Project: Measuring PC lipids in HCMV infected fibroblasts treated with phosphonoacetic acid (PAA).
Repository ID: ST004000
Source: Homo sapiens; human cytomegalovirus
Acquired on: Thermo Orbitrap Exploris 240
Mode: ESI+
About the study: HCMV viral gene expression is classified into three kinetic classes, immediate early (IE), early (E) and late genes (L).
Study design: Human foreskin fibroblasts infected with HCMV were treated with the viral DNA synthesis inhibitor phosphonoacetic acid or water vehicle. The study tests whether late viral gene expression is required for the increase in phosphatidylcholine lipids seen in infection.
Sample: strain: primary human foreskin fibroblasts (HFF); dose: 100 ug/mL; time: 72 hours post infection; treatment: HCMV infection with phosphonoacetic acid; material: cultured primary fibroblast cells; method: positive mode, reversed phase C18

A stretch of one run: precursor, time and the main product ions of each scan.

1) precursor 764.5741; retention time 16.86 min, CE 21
40-100%: 102.1277 | 10-40%: 764.5738 | 0-10%: 607.3916	663.4537

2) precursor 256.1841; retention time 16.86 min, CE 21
40-100%: 256.1841 | 0-10%: 125.1072	194.0091

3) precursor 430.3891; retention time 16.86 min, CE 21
40-100%: 158.9641 | 10-40%: 60.0808	64.9774	430.3914 | 0-10%: 55.9794	95.9598	301.0388	311.2479	360.8745	399.2373

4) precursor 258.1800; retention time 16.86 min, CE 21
40-100%: 258.1786 | 0-10%: 145.0118	155.0284	156.9202	196.0047

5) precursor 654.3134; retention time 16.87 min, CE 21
40-100%: 88.1120 | 10-40%: 103.9382	116.0378	304.8492	332.2322	430.3811	480.4544

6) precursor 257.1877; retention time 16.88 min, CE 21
40-100%: 257.1877 | 0-10%: 96.0204	195.0130	196.0052

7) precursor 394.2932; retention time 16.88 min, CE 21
40-100%: 53.0677	103.8875	151.0276	161.0946	171.8924	203.9299	209.1176	294.7513	394.2986

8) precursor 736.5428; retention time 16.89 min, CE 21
40-100%: 736.5424 | 10-40%: 607.3895	663.4506 | 0-10%: 84.0699	203.0511	213.8666	293.2661	495.2649	551.3291	558.2652	642.0593

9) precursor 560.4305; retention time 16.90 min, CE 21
40-100%: 63.9989	90.0407	102.1281	117.0079	170.1543	316.1395

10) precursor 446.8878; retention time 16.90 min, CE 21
40-100%: 107.0223	116.9473	149.0236	153.0304	174.9378	203.8139

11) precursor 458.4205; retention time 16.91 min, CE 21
40-100%: 73.9095	112.4825	124.2934	179.6642	193.7918	194.6587	218.1991

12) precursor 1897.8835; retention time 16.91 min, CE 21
40-100%: 167.2860	264.0507	824.9846

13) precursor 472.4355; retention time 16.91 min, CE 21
40-100%: 102.1277 | 10-40%: 52.0192	74.9043	132.0050	206.0365	403.7715

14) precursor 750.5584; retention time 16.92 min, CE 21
40-100%: 88.1120	750.5580 | 0-10%: 607.3900	663.4536

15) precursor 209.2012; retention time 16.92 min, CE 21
40-100%: 209.2010 | 0-10%: 149.0232	167.0339

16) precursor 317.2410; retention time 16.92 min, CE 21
40-100%: 102.1277 | 0-10%: 53.0844	104.9828

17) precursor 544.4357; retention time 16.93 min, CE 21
40-100%: 227.0834	327.0438	332.0586	526.1311

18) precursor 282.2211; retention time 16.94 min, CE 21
40-100%: 282.2216 | 0-10%: 56.0078	194.0477	230.9624	241.8165	247.8393

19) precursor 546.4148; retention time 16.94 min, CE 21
40-100%: 156.1383 | 10-40%: 148.1180	229.7831	330.8708	375.2686	386.3771	425.8510	481.4114

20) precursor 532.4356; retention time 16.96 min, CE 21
40-100%: 142.1227 | 10-40%: 58.9836	112.9712	209.7544

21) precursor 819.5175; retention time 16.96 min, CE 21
40-100%: 88.8930	118.0659	128.9671	156.1743	289.7344	309.7195	311.7950	777.2590

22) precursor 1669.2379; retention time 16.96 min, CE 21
40-100%: 220.4519	224.3364	231.5971	280.7578	541.4085	631.4864	641.1346	933.5939

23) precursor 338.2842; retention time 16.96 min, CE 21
40-100%: 256.2634	338.2862 | 10-40%: 303.3038	321.3147 | 0-10%: 83.0854

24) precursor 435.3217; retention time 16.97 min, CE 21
40-100%: 435.3265 | 10-40%: 59.9535	108.9287	147.9085	190.0492	295.8969	299.7234

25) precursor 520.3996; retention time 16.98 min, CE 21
40-100%: 101.9425	102.1277	111.0379	154.8171	183.8309	311.7756

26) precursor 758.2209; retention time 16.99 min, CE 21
40-100%: 758.2212 | 10-40%: 281.0513	299.0611	355.0707	359.0287	415.0360	429.0881	503.1075 | 0-10%: 93.0959	103.8511	149.0450	167.0558	221.0851	225.0422	239.0947	341.0186	349.6802	366.3486

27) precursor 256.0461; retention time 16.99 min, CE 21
40-100%: 194.0092	256.0460 | 0-10%: 125.1070	203.0853

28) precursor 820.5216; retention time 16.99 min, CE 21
40-100%: 122.9084	216.2268	489.5563	730.0588

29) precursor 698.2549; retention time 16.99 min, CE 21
40-100%: 295.1028	698.2549 | 10-40%: 96.8823	100.1076	102.1277	221.0840	225.0430	239.0954	341.0732	369.1212	446.0383	450.3195

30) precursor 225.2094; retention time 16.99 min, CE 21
40-100%: 100.1121	102.1277 | 10-40%: 88.1122	143.1179
